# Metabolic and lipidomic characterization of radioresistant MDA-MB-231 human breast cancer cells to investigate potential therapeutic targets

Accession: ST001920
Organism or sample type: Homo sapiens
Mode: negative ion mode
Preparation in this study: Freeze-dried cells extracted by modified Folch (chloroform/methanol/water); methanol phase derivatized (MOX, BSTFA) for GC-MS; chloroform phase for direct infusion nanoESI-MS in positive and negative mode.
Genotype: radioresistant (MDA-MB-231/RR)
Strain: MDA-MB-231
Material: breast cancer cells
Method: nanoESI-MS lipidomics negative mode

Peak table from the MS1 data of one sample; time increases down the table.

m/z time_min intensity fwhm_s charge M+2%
719.7 0.43 3.7e3 2 - -
751.7 0.43 3.1e3 3 - -
639.6 0.43 2.9e3 4 - -
567.2 0.43 6.0e3 7 - -
806.4 0.43 5.0e3 12 - -
863.6 0.43 4.7e3 7 1 -
597.3 0.43 3.9e3 9 - -
1040.4 0.43 3.7e3 10 - -
773.6 0.43 2.8e3 4 - -
582.5 0.44 6.8e3 4 - -
593.8 0.44 5.9e3 2 - -
538.4 0.44 5.3e3 5 - -
550.2 0.44 4.9e3 14 - -
790.3 0.44 4.8e3 6 - -
722.5 0.44 4.2e3 5 - -
745.6 0.44 3.8e3 4 - -
805.1 0.44 3.3e3 6 - -
633.4 0.44 2.7e3 2 - -
858.5 0.44 2.6e3 1 - -
606.6 0.44 5.8e3 2 - -
577.8 0.44 5.1e3 4 - -
595.4 0.44 4.5e3 3 - -
784.5 0.44 3.8e3 2 - -
1068.5 0.44 3.5e3 11 - -
540.2 0.44 3.3e3 5 - -
600.4 0.44 3.0e3 2 - -
835.3 0.44 2.9e3 1 - -
1012.5 0.44 2.7e3 3 - -
569.2 0.44 2.7e3 3 - -
607.4 0.44 5.8e3 3 - -
784.1 0.44 5.3e3 9 - -
582.2 0.44 5.2e3 4 - -
509.2 0.44 4.9e3 8 - -
632.6 0.44 3.5e3 2 - -
774.6 0.44 3.4e3 4 - -
589.5 0.44 2.7e3 1 - -
612.9 0.44 4.6e3 5 - -
632.3 0.44 4.2e3 3 - -
757.6 0.44 3.3e3 2 - -
791.5 0.44 3.0e3 4 - -
819.2 0.44 2.8e3 4 1 -
600.9 0.44 2.7e3 12 - -
615.0 0.44 2.5e3 1 - -
718.6 0.44 6.3e3 2 - -
552.2 0.44 4.0e3 7 1 -
539.6 0.44 3.9e3 2 - -
819.8 0.44 3.3e3 1 1 -
1041.5 0.44 3.1e3 9 - -
569.3 0.44 2.8e3 4 - -
842.5 0.44 2.5e3 4 - -
761.2 0.45 6.3e3 9 - -
596.3 0.45 5.2e3 1 - -
809.7 0.45 4.9e3 21 - -
633.1 0.45 3.6e3 13 - -
832.6 0.45 3.5e3 5 - -
820.5 0.45 3.2e3 6 - -
804.4 0.45 2.6e3 4 - -
560.2 0.45 5.1e3 11 - -
617.2 0.45 4.0e3 6 - -
589.0 0.45 3.7e3 5 - -
790.1 0.45 3.4e3 1 - -
861.8 0.45 2.7e3 1 1 -
631.0 0.45 3.9e3 9 - -
1063.5 0.45 3.8e3 4 - -
581.8 0.45 3.0e3 1 - -
1038.0 0.45 2.9e3 4 - -
812.4 0.45 2.8e3 8 - -
792.5 0.45 2.8e3 6 - -
723.6 0.45 2.7e3 2 - -
659.2 0.45 2.6e3 3 1 -
508.6 0.45 3.8e3 6 - -
510.5 0.45 3.0e3 6 - -
807.4 0.46 6.8e3 6 - -
578.3 0.46 5.6e3 4 - -
538.8 0.46 4.0e3 1 - -
771.6 0.46 3.2e3 5 - -
550.5 0.46 3.2e3 5 - -
534.0 0.46 3.2e3 8 - -
764.5 0.46 3.0e3 7 - -
1012.7 0.46 2.9e3 12 - -
628.3 0.46 2.7e3 6 - -
818.0 0.46 2.6e3 2 - -
1037.3 0.46 2.6e3 4 - -
759.7 0.46 6.7e3 3 - -
584.0 0.46 6.6e3 2 - -
591.0 0.46 4.0e3 9 - -
832.0 0.46 3.7e3 8 - -
836.5 0.46 3.6e3 4 - -
766.8 0.46 3.5e3 3 - -
1037.7 0.46 2.8e3 5 - -
510.0 0.46 2.6e3 4 - -
774.5 0.46 5.1e3 3 - -
805.7 0.46 5.0e3 9 - -
806.2 0.46 3.6e3 1 - -
1059.6 0.46 3.3e3 3 - -
883.7 0.46 3.2e3 10 - -
626.0 0.46 2.9e3 4 - -
1044.6 0.46 2.6e3 2 - -
1011.6 0.46 2.5e3 4 - -
887.7 0.46 5.9e3 3 - -
759.4 0.46 5.6e3 8 - -
537.7 0.46 4.3e3 1 - -
818.6 0.46 4.1e3 1 1 -
575.9 0.46 3.7e3 8 - -
1039.7 0.46 3.5e3 8 - -
626.3 0.46 3.5e3 4 - -
1043.2 0.46 2.8e3 2 - -
784.5 0.46 4.8e3 14 - -
631.0 0.46 3.8e3 8 - -
1058.6 0.46 2.9e3 6 - -
1089.7 0.46 2.9e3 4 1 -
539.1 0.47 6.1e3 10 - -
1014.6 0.47 3.3e3 7 1 -
716.6 0.47 2.9e3 3 - -
598.4 0.47 2.9e3 4 - -
1060.4 0.47 2.6e3 9 - -
558.7 0.47 6.1e3 1 - -
566.8 0.47 4.7e3 8 - -
810.4 0.47 4.3e3 11 - -
1062.4 0.47 2.9e3 14 - -
791.4 0.47 2.9e3 3 - -
749.6 0.47 3.9e3 4 - -
1067.9 0.47 3.9e3 11 - -
776.6 0.47 3.7e3 6 1 -
837.5 0.47 3.1e3 7 - -
579.8 0.47 3.0e3 3 - -
578.1 0.47 6.3e3 18 - -
611.8 0.47 4.3e3 2 - -
634.1 0.47 3.2e3 3 - -
568.6 0.47 3.1e3 1 - -
693.5 0.47 2.6e3 9 1 -
551.6 0.47 2.6e3 4 - -
606.9 0.47 6.9e3 9 - -
615.7 0.47 5.1e3 1 - -
592.4 0.47 4.4e3 2 - -
834.0 0.47 3.7e3 5 - -
577.4 0.47 3.2e3 3 - -
764.7 0.47 2.7e3 2 - -
806.2 0.48 4.5e3 3 - -
1058.0 0.48 2.7e3 1 1 -
1036.9 0.48 2.7e3 3 - -
1070.3 0.48 2.6e3 2 - -
889.6 0.48 2.5e3 7 - -
561.9 0.48 6.9e3 3 - -
607.9 0.48 5.7e3 4 - -
887.6 0.48 5.5e3 2 - -
557.1 0.48 4.8e3 3 - -
596.7 0.48 4.4e3 2 - -
616.5 0.48 4.4e3 1 - -
632.9 0.48 4.1e3 10 - -
632.2 0.48 3.5e3 1 - -
748.0 0.48 3.2e3 1 - -
772.6 0.48 2.8e3 5 - -
719.7 0.48 5.3e3 4 - -
589.1 0.48 3.5e3 9 - -
721.5 0.48 2.7e3 1 - -
831.0 0.48 2.6e3 5 - -
512.2 0.48 2.5e3 10 - -
567.8 0.48 5.0e3 5 - -
861.7 0.48 3.4e3 4 - -
773.6 0.48 2.9e3 5 - -
642.1 0.48 2.8e3 6 - -
838.6 0.48 2.8e3 5 - -
762.0 0.48 2.7e3 2 - -
624.3 0.48 2.7e3 3 - -
1063.9 0.48 2.7e3 1 - -
582.3 0.49 5.9e3 5 - -
888.7 0.49 3.7e3 6 - -
581.2 0.49 3.6e3 9 - -
1014.6 0.49 2.8e3 5 - -
884.7 0.49 2.6e3 2 - -
718.3 0.49 4.8e3 1 - -
597.4 0.49 3.9e3 4 - -
631.9 0.49 3.9e3 8 - -
1042.5 0.49 3.9e3 11 - -
613.6 0.49 3.5e3 4 - -
634.0 0.49 3.1e3 7 - -
820.5 0.49 2.9e3 1 - -
630.4 0.49 4.0e3 11 - -
600.1 0.49 4.0e3 12 - -
567.5 0.49 3.7e3 1 - -
1067.7 0.49 3.6e3 1 - -
1065.7 0.49 3.6e3 7 - -
744.7 0.49 3.0e3 5 - -
1037.8 0.49 3.0e3 23 - -
721.5 0.49 2.8e3 5 - -
1012.5 0.49 2.7e3 3 - -
720.8 0.49 2.6e3 2 - -
759.7 0.49 6.7e3 7 - -
718.7 0.49 6.6e3 3 - -
595.2 0.49 5.3e3 3 - -
613.1 0.49 4.9e3 15 - -
630.9 0.49 4.6e3 11 - -
580.3 0.49 4.3e3 6 - -
864.7 0.49 3.5e3 2 - -
804.6 0.49 3.1e3 4 - -
611.1 0.49 7.0e3 9 - -
790.4 0.49 6.2e3 4 - -
539.1 0.49 5.9e3 13 - -
509.1 0.49 5.3e3 6 - -
774.7 0.49 5.1e3 2 1 -
1041.6 0.49 3.0e3 11 - -
591.2 0.49 3.0e3 9 - -
762.6 0.49 2.8e3 1 - -
589.2 0.49 2.8e3 1 - -
538.0 0.50 5.3e3 6 - -
766.6 0.50 4.4e3 9 - -
640.1 0.50 3.5e3 7 - -
1086.6 0.50 3.3e3 1 - -
626.0 0.50 2.9e3 5 - -
569.4 0.50 2.7e3 3 - -
1032.6 0.50 2.7e3 2 - -
587.8 0.50 5.6e3 7 - -
592.2 0.50 5.1e3 7 - -
758.1 0.50 5.0e3 15 - -
567.2 0.50 4.9e3 9 - -
576.1 0.50 4.4e3 10 - -
618.1 0.50 3.2e3 9 - -
751.6 0.50 3.1e3 5 - -
746.8 0.50 3.1e3 2 - -
599.3 0.50 2.8e3 8 - -
805.7 0.50 5.0e3 8 - -
831.6 0.50 4.6e3 2 - -
540.2 0.50 4.3e3 10 - -
762.5 0.50 4.0e3 12 - -
559.8 0.50 3.8e3 4 - -
605.0 0.50 3.1e3 12 - -
1042.2 0.50 2.9e3 8 - -
1062.9 0.50 2.7e3 1 - -
1041.1 0.50 2.7e3 4 - -
551.4 0.50 2.7e3 1 - -
623.3 0.50 2.6e3 4 - -
783.4 0.50 2.5e3 1 - -
590.2 0.50 4.7e3 7 - -
593.3 0.50 3.7e3 7 - -
1064.7 0.50 3.4e3 17 - -
1066.7 0.50 3.0e3 1 - -
484.2 0.50 2.6e3 4 - -
511.1 0.50 4.8e3 11 - -
577.8 0.50 4.2e3 1 - -
1069.6 0.50 3.3e3 9 - -
1085.7 0.50 3.2e3 1 - -
1061.2 0.50 2.9e3 26 - -
747.2 0.50 2.8e3 1 - -
626.6 0.50 2.6e3 3 - -
539.3 0.51 6.4e3 3 - -
809.0 0.51 5.5e3 3 - -
766.6 0.51 4.4e3 5 - -
595.5 0.51 4.0e3 2 - -
1062.9 0.51 3.4e3 9 - -
623.9 0.51 3.1e3 4 - -
511.4 0.51 3.0e3 3 - -
720.6 0.51 2.9e3 5 - -
886.6 0.51 7.0e3 8 - -
534.4 0.51 4.7e3 2 - -
556.7 0.51 4.4e3 3 - -
812.4 0.51 2.9e3 4 - -
600.7 0.51 2.8e3 3 - -
748.6 0.51 6.8e3 9 - -
750.8 0.51 3.9e3 2 - -
556.1 0.51 3.2e3 9 - -
746.6 0.51 3.1e3 7 - -
863.4 0.51 3.1e3 1 - -
718.6 0.51 6.8e3 2 - -
596.2 0.51 6.2e3 4 - -
861.6 0.51 4.1e3 6 - -
832.5 0.51 3.7e3 2 1 -
593.5 0.51 3.7e3 5 - -
533.1 0.51 3.6e3 12 - -
1014.5 0.51 3.2e3 4 - -
791.4 0.51 2.9e3 4 - -
863.7 0.51 5.8e3 7 - -
750.7 0.51 5.3e3 7 - -
557.0 0.51 5.2e3 14 - -
510.7 0.51 3.3e3 8 - -
1063.3 0.51 2.7e3 3 1 -
1069.1 0.52 3.3e3 12 1 -
624.1 0.52 2.9e3 15 - -
1086.7 0.52 2.6e3 2 - -
558.4 0.52 5.8e3 2 - -
565.7 0.52 5.7e3 3 - -
598.2 0.52 4.0e3 6 - -
1066.7 0.52 3.6e3 9 1 -
577.5 0.52 3.5e3 5 - -
1013.7 0.52 2.7e3 5 - -
784.1 0.52 4.8e3 11 - -
761.7 0.52 3.7e3 1 - -
581.0 0.52 3.7e3 11 - -
552.0 0.52 3.5e3 6 - -
1042.7 0.52 3.1e3 6 - -
617.5 0.52 3.0e3 6 - -
887.6 0.52 6.8e3 4 - -
634.3 0.52 3.5e3 3 - -
540.3 0.52 3.3e3 2 - -
550.7 0.52 2.9e3 2 - -
819.5 0.53 4.4e3 6 1 -
810.4 0.53 3.7e3 11 - -
588.9 0.53 3.7e3 6 - -
833.8 0.53 3.1e3 1 - -
911.7 0.53 2.6e3 3 - -
553.2 0.53 2.5e3 3 - -
568.2 0.53 5.5e3 12 1 -
833.6 0.53 3.8e3 12 - -
693.6 0.53 3.0e3 7 - -
722.8 0.53 2.7e3 2 - -
582.3 0.53 7.0e3 9 - -
887.8 0.53 5.4e3 1 - -
556.6 0.53 4.0e3 2 - -
745.6 0.53 3.0e3 5 - -
579.4 0.53 3.0e3 3 - -
611.9 0.53 6.3e3 16 - -
580.2 0.53 4.6e3 6 - -
511.2 0.53 4.0e3 1 - -
599.4 0.53 3.2e3 3 - -
864.6 0.53 3.0e3 6 - -
1088.5 0.53 2.9e3 12 1 -
811.2 0.53 2.8e3 10 - -
844.5 0.53 2.6e3 4 - -
538.1 0.53 5.1e3 11 - -
806.6 0.53 4.0e3 5 - -
792.6 0.53 3.3e3 10 - -
758.6 0.53 3.2e3 1 - -
793.5 0.53 2.8e3 3 - -
1053.4 0.53 2.7e3 2 1 -
1055.7 0.53 2.6e3 2 - -
615.8 0.54 5.8e3 2 - -
613.7 0.54 4.3e3 4 - -
810.7 0.54 3.8e3 3 - -
614.6 0.54 3.3e3 5 - -
642.0 0.54 2.8e3 8 - -
635.1 0.54 2.6e3 5 - -
1087.7 0.54 2.6e3 11 - -
509.1 0.54 4.8e3 7 - -
775.6 0.54 4.5e3 4 - -
836.5 0.54 3.6e3 9 1 -
888.7 0.54 3.5e3 4 - -
1063.6 0.54 3.5e3 9 - -
744.6 0.54 3.1e3 2 - -
1037.6 0.54 3.1e3 3 - -
560.6 0.54 5.0e3 2 - -
534.2 0.54 4.4e3 5 - -
809.5 0.54 4.0e3 2 - -
618.8 0.54 2.5e3 1 - -
862.7 0.54 2.5e3 5 - -
595.3 0.54 5.4e3 3 - -
593.8 0.54 4.9e3 1 - -
539.4 0.54 3.5e3 1 - -
1040.7 0.54 3.5e3 2 1 -
599.9 0.54 3.4e3 11 1 -
764.4 0.54 2.8e3 3 - -
789.3 0.54 6.4e3 3 - -
761.3 0.54 6.3e3 12 - -
588.3 0.54 4.5e3 2 - -
776.6 0.54 4.1e3 8 - -
820.5 0.54 3.0e3 8 - -
579.9 0.55 3.8e3 1 - -
883.6 0.55 3.1e3 4 1 -
835.3 0.55 3.1e3 5 - -
1030.6 0.55 2.7e3 7 1 -
612.3 0.55 6.0e3 14 - -
616.5 0.55 4.8e3 3 - -
1086.5 0.55 3.6e3 2 - -
549.2 0.55 3.2e3 4 - -
722.7 0.55 3.2e3 4 - -
577.1 0.55 3.0e3 6 - -
571.2 0.55 2.6e3 1 - -
758.4 0.55 5.1e3 12 - -
721.6 0.55 3.9e3 5 - -
1040.7 0.55 3.5e3 10 - -
834.3 0.55 3.1e3 1 - -
628.3 0.55 2.8e3 4 - -
834.5 0.55 4.6e3 7 - -
632.4 0.55 4.0e3 14 - -
791.5 0.55 3.4e3 9 - -
549.1 0.55 3.0e3 11 - -
862.6 0.55 2.8e3 4 - -
1013.7 0.55 2.7e3 2 - -
1071.0 0.55 2.6e3 2 - -
811.5 0.55 2.6e3 7 - -
580.0 0.56 3.9e3 3 - -
757.7 0.56 3.6e3 12 - -
1038.8 0.56 3.6e3 1 - -
1067.6 0.56 3.2e3 2 1 -
836.1 0.56 2.9e3 6 - -
884.8 0.56 2.6e3 2 - -
616.1 0.56 7.0e3 6 - -
556.9 0.56 5.6e3 4 - -
807.1 0.56 5.4e3 3 - -
783.7 0.56 3.8e3 3 - -
750.6 0.56 3.7e3 4 - -
635.2 0.56 3.2e3 5 - -
626.0 0.56 3.1e3 4 1 -
640.0 0.56 3.1e3 14 - -
569.2 0.56 2.8e3 11 - -
1088.8 0.56 2.7e3 6 - -
804.0 0.56 2.6e3 2 - -
551.4 0.56 3.9e3 5 - -
634.0 0.56 2.9e3 6 - -
589.7 0.56 2.8e3 2 - -
1061.2 0.56 2.7e3 11 - -
